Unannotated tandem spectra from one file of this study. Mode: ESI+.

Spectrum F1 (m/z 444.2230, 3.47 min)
127.039 (63)
130.086 (35)
141.959 (93)
146.081 (51)
147.044 (224)
158.961 (49)
163.039 (356)
164.042 (37)
165.055 (38)
171.149 (51)
177.055 (420)
178.058 (41)
181.050 (91)
182.985 (91)
194.118 (40)
195.065 (145)
197.117 (999)
198.121 (115)
237.112 (35)
242.175 (466)
243.179 (65)
279.050 (124)
295.045 (383)
296.048 (50)
303.049 (36)
309.060 (207)
310.064 (33)
322.150 (135)
325.092 (62)
357.236 (38)
378.248 (33)
416.192 (289)
416.264 (59)
417.195 (63)
421.147 (52)
444.223 (136)

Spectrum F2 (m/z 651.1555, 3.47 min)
651.156 (999)

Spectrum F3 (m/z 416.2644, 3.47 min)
416.264 (999)

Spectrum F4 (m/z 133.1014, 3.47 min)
133.101 (999)

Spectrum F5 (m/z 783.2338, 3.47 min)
783.234 (999)

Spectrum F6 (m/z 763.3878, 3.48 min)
96.857 (20)
96.864 (52)
393.189 (999)

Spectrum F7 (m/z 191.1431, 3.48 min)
191.143 (999)

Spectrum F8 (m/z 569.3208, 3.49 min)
569.321 (999)

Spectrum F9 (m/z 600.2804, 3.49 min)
133.101 (256)
137.060 (702)
137.096 (126)
141.959 (135)
158.961 (106)
163.039 (114)
179.070 (109)
182.985 (134)
191.143 (334)
197.117 (239)
209.154 (273)
219.174 (109)
242.175 (123)
285.112 (119)
303.122 (218)
322.149 (139)
371.206 (378)
393.188 (368)
411.199 (373)
416.264 (748)
417.269 (157)
433.113 (120)
448.218 (104)
449.108 (176)
457.241 (999)
458.244 (221)
463.087 (193)
465.103 (483)
466.106 (116)
480.316 (240)
487.085 (155)
488.083 (344)
517.134 (300)
577.204 (269)
596.233 (124)
600.280 (636)

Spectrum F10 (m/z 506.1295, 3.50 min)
506.130 (999)

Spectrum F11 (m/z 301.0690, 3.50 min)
125.986 (74)
133.101 (158)
137.059 (866)
137.096 (117)
138.054 (138)
140.068 (230)
141.958 (189)
146.081 (666)
150.054 (130)
156.041 (102)
158.961 (169)
167.070 (95)
171.149 (143)
179.070 (165)
182.985 (214)
184.985 (96)
191.142 (260)
193.158 (121)
194.117 (128)
197.117 (150)
209.153 (236)
211.168 (100)
237.184 (111)
277.091 (114)
285.111 (97)
286.047 (75)
294.117 (87)
299.073 (278)
301.068 (999)

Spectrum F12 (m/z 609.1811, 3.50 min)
609.181 (999)

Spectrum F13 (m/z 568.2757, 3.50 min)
568.276 (999)

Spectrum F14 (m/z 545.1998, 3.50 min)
545.200 (999)

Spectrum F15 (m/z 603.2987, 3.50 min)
603.299 (999)

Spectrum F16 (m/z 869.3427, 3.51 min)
869.343 (999)

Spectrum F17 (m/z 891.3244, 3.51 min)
127.039 (41)
141.958 (38)
163.038 (42)
182.984 (41)
237.184 (51)
280.190 (44)
282.205 (174)
294.205 (40)
296.221 (156)
384.127 (59)
404.299 (43)
444.258 (999)
445.261 (237)
446.264 (39)
452.284 (113)
455.223 (133)
457.239 (169)
479.080 (177)
480.084 (42)
480.315 (51)
488.080 (41)
510.216 (91)
536.305 (59)
538.225 (40)
540.242 (319)
541.245 (97)
545.197 (73)
568.236 (120)
569.239 (41)
573.192 (46)
837.316 (56)
855.326 (54)
869.341 (862)
870.344 (434)
871.347 (115)
891.323 (209)

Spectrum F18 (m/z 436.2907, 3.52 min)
133.101 (113)
137.060 (210)
141.959 (173)
158.961 (128)
163.039 (132)
163.075 (141)
171.149 (114)
177.091 (158)
182.985 (182)
184.985 (100)
191.143 (173)
197.117 (106)
209.154 (176)
211.169 (188)
221.117 (204)
287.055 (222)
303.050 (128)
314.175 (199)
331.154 (327)
345.170 (426)
355.173 (121)
365.171 (246)
371.206 (238)
373.222 (118)
378.248 (116)
387.153 (202)
388.159 (122)
393.188 (188)
408.259 (329)
410.228 (123)
413.215 (999)
414.218 (208)
415.231 (95)
416.264 (368)
419.097 (325)
436.290 (412)

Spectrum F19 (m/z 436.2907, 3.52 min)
62.911 (146)
96.857 (490)
96.864 (933)
135.118 (232)
175.149 (263)
193.160 (499)
211.170 (999)
278.701 (190)
436.293 (736)

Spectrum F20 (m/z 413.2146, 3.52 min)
413.215 (999)

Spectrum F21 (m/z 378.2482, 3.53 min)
378.248 (999)

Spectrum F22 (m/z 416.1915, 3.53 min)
416.191 (999)

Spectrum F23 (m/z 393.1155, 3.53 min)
393.116 (999)

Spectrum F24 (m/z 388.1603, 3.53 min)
388.160 (999)

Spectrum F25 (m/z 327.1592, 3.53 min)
327.159 (999)

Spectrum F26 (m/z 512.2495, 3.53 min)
512.249 (999)

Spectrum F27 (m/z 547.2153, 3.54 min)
96.858 (115)
96.865 (88)
547.218 (999)

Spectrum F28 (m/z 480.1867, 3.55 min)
480.187 (999)

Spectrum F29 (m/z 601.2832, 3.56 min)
82.012 (42)
96.858 (164)
96.865 (123)
153.003 (33)
175.010 (33)
209.811 (40)
383.192 (40)
421.221 (213)
423.238 (448)
431.170 (35)
443.741 (37)
521.433 (40)
601.284 (999)

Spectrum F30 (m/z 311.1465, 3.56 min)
311.146 (999)

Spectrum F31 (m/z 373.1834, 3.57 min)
373.183 (999)

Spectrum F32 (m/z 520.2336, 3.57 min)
137.060 (44)
140.068 (22)
141.959 (30)
158.961 (29)
163.133 (35)
165.127 (27)
182.985 (30)
207.138 (49)
209.154 (21)
214.180 (24)
289.128 (57)
388.160 (88)
389.162 (23)
404.228 (111)
405.231 (23)
409.183 (999)
410.186 (206)
411.194 (44)
413.215 (23)
415.230 (31)
416.264 (24)
425.157 (26)
432.259 (146)
433.263 (35)
448.218 (93)
449.108 (29)
457.241 (44)
463.087 (37)
465.103 (97)
466.106 (22)
477.102 (21)
487.084 (25)
520.233 (230)

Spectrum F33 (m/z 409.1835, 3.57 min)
409.184 (999)

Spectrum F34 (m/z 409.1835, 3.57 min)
96.863 (9)
247.131 (20)
409.185 (999)

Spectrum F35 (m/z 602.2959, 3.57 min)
602.296 (999)

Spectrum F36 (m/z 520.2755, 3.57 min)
125.987 (101)
135.117 (118)
137.060 (890)
140.068 (213)
141.959 (262)
153.127 (378)
158.961 (210)
163.039 (112)
163.112 (98)
163.133 (300)
171.138 (297)
171.149 (131)
179.070 (170)
182.985 (277)
184.985 (148)
189.148 (233)
194.117 (97)
209.154 (166)
214.180 (709)
215.184 (91)
285.112 (151)
303.122 (294)
322.128 (122)
351.201 (211)
355.173 (201)
368.228 (153)
373.183 (999)
374.187 (186)
389.158 (125)
396.259 (235)
409.183 (288)
411.199 (246)
413.215 (100)
434.274 (90)
457.241 (115)
520.276 (768)

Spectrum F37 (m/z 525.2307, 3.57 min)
525.231 (999)

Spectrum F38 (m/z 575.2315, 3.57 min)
575.232 (999)

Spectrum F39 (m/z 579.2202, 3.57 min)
579.220 (999)

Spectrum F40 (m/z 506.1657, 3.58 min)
506.166 (999)
